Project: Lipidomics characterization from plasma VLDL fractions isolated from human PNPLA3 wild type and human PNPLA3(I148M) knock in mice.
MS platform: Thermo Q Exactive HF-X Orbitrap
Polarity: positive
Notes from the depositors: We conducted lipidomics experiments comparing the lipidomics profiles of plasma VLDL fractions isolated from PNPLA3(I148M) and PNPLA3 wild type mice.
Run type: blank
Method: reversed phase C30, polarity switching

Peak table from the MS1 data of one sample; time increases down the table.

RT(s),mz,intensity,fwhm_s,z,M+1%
590,212.5644,1.4e5,6,-,-
590,279.1063,1.3e5,26,-,-
590,400.3211,1.2e5,30,-,-
591,210.1602,1.8e5,262,-,-
591,496.3848,1.8e5,211,-,-
591,265.1657,1.8e5,245,-,-
591,224.8840,1.5e5,24,-,-
591,248.0453,1.5e5,26,-,-
591,748.1978,1.5e5,4,-,-
591,262.2376,1.4e5,119,-,-
591,398.3626,1.2e5,17,-,-
592,894.2695,2.1e5,5,-,-
592,347.0580,1.3e5,71,-,-
592,761.6905,1.3e5,10,-,-
592,293.1722,1.2e5,39,-,-
593,327.2015,1.6e5,116,-,-
594,455.3772,1.5e5,221,-,-
594,667.6064,1.3e5,21,-,-
598,231.1200,1.4e5,93,-,-
603,333.2397,1.3e5,43,-,-
604,287.1465,1.5e5,44,-,-
604,257.1723,1.3e5,54,-,-
607,760.1991,2.0e5,5,1,72
610,283.1876,1.2e5,15,-,-
611,297.1670,1.3e5,112,-,-
612,640.5858,4.8e5,40,-,-
612,716.6384,1.4e5,28,-,-
612,260.1352,1.3e5,63,-,-
612,204.1238,1.2e5,31,-,-
614,675.6233,2.1e5,35,-,-
614,208.1695,1.2e5,4,-,-
614,231.1591,1.5e5,39,-,-
616,641.5893,1.3e5,20,-,-
616,214.1801,1.3e5,76,-,-
617,215.1754,1.3e5,44,-,-
618,702.6486,2.2e5,9,-,-
619,760.2213,2.0e5,24,-,-
620,674.6199,4.2e5,39,-,-
620,746.6637,3.4e5,13,-,-
620,221.1759,1.3e5,143,-,-
